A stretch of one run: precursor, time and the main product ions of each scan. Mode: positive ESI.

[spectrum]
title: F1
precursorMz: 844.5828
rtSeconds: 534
mz	Relative intensity
844.583	100
842.609	20
842.108	15
808.003	4
117.091	4
563.378	3
841.569	3
389.251	2
795.550	2
273.183	2

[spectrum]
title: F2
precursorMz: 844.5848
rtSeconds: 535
mz	Relative intensity
844.585	100
842.607	20
842.107	16
841.580	4
175.133	3
117.091	3
737.504	2
563.383	2
505.338	2
841.624	2

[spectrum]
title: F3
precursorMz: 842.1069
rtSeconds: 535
mz	Relative intensity
842.108	100
389.251	14
117.089	14
505.344	13
840.590	12
679.455	12
737.502	11
839.574	10
833.590	10
795.544	9

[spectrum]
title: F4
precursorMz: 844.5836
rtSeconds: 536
mz	Relative intensity
844.583	100
842.606	19
842.105	18
117.092	3
841.587	3
175.131	2
679.462	2
807.997	2
273.188	2
737.500	2

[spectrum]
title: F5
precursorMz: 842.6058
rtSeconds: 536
mz	Relative intensity
842.609	100
117.090	19
563.373	16
99.081	15
737.501	15
447.289	14
679.464	14
505.337	13
233.176	12
175.131	12

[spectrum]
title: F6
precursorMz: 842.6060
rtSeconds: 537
mz	Relative intensity
842.607	100
621.411	24
505.337	22
679.460	22
563.376	19
389.252	18
447.298	18
117.092	16
839.628	15
795.550	14

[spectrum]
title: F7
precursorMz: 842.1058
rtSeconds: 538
mz	Relative intensity
842.107	100
505.337	21
447.293	20
117.091	19
563.375	17
737.500	15
175.134	14
621.417	14
840.134	13
679.461	12

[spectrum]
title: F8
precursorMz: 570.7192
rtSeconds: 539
mz	Relative intensity
570.717	100
567.576	50
311.320	35
312.317	26
283.275	21
282.276	19
289.180	16
99.079	14
568.579	13
263.254	10

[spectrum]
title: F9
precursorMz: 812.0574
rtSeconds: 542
mz	Relative intensity
812.063	100
87.043	51
809.586	23
117.091	22
791.535	18
792.030	18
810.086	15
81.030	14
792.536	12
175.134	11

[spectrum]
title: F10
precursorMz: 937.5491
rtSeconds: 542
mz	Relative intensity
937.548	100
935.537	33
751.344	7
807.410	5
881.483	3
251.127	3
879.479	3
365.198	2
882.499	2
933.667	2

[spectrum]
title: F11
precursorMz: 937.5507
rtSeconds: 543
mz	Relative intensity
937.551	100
935.532	25
807.414	7
881.490	5
751.348	4
882.485	4
808.427	3
677.276	2
752.351	2
933.670	2

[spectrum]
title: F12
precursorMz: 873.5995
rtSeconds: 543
mz	Relative intensity
873.602	100
871.576	65
593.274	35
533.254	25
871.124	19
592.274	16
594.276	12
534.257	10
460.226	8
117.089	5

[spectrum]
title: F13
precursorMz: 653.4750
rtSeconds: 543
mz	Relative intensity
337.106	100
653.478	42
338.107	15
411.360	12
651.520	8
282.284	7
650.479	6
317.210	6
401.227	6
638.608	6

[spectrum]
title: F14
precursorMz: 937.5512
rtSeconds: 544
mz	Relative intensity
937.552	100
935.534	14
807.414	6
881.488	5
751.354	4
395.020	3
251.127	3
695.285	3
882.498	3
752.350	2

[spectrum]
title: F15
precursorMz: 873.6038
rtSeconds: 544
mz	Relative intensity
873.604	100
871.574	45
593.274	34
533.255	25
594.282	17
534.252	9
592.264	8
871.122	6
117.092	5
460.221	5

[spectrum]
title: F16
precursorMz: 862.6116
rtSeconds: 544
mz	Relative intensity
117.090	100
175.135	88
186.123	81
233.174	74
99.080	58
447.292	50
859.597	45
115.077	38
563.392	36
215.150	35

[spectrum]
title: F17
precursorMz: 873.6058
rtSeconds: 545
mz	Relative intensity
873.605	100
871.577	38
593.278	27
871.126	15
533.255	15
594.279	7
592.272	6
117.091	4
534.260	4
175.133	3

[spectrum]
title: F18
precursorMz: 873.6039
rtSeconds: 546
mz	Relative intensity
873.603	100
871.576	24
593.276	15
871.129	13
533.256	9
594.277	6
117.091	5
592.268	4
534.259	4
505.336	3

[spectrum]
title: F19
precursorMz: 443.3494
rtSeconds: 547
mz	Relative intensity
443.348	100
165.094	9
315.099	7
229.190	7
441.341	6
221.089	6
369.251	6
345.190	5
149.135	5
119.085	5

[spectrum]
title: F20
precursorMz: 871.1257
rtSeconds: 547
mz	Relative intensity
871.123	100
593.276	84
533.260	50
563.379	26
592.270	26
594.281	23
621.423	20
679.460	20
447.295	20
99.081	17

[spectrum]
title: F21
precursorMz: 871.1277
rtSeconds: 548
mz	Relative intensity
871.126	100
593.276	79
533.256	46
679.462	29
594.278	29
117.091	27
592.273	23
534.257	22
563.378	21
505.332	20

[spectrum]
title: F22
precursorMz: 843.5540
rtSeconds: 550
mz	Relative intensity
843.561	100
841.587	36
841.077	29
87.044	20
841.912	8
821.059	8
820.553	7
841.254	4
117.090	4
526.360	4

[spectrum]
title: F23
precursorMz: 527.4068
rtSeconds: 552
mz	Relative intensity
527.407	100
243.135	36
525.366	18
492.485	10
256.264	10
525.416	9
510.477	8
244.140	4
217.121	4
525.487	4

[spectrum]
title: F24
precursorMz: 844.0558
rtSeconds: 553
mz	Relative intensity
844.060	100
841.582	40
841.081	34
87.043	20
842.086	12
821.061	9
820.553	7
807.999	6
841.916	6
842.244	5

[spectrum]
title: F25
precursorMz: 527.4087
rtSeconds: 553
mz	Relative intensity
527.407	100
243.135	29
525.355	16
510.489	13
525.413	8
101.072	7
511.499	7
85.107	5
238.248	5
256.261	4

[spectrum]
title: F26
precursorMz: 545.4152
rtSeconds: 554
mz	Relative intensity
545.417	100
233.114	19
542.422	11
261.143	9
543.411	8
95.083	7
543.533	6
270.279	6
223.123	4
149.134	4

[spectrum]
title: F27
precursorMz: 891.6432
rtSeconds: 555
mz	Relative intensity
264.268	100
548.538	63
175.132	48
117.091	44
889.666	41
872.641	30
549.544	26
891.652	22
186.123	22
115.076	21

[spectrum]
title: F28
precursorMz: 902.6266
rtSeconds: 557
mz	Relative intensity
902.626	100
900.153	17
900.650	14
899.150	4
899.663	4
621.420	3
175.131	3
899.616	3
563.375	3
117.091	3

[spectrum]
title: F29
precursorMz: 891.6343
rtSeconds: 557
mz	Relative intensity
117.090	100
175.133	85
233.175	58
889.663	46
186.123	41
621.423	37
244.165	33
679.464	31
99.079	30
215.145	29

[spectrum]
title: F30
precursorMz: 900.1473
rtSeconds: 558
mz	Relative intensity
900.147	100
679.464	25
621.425	25
117.091	22
795.541	20
737.505	18
898.169	17
897.680	17
563.376	15
734.534	15

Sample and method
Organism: Homo sapiens
Acquired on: maXis
Material: feces
Title: Danone fermentation study
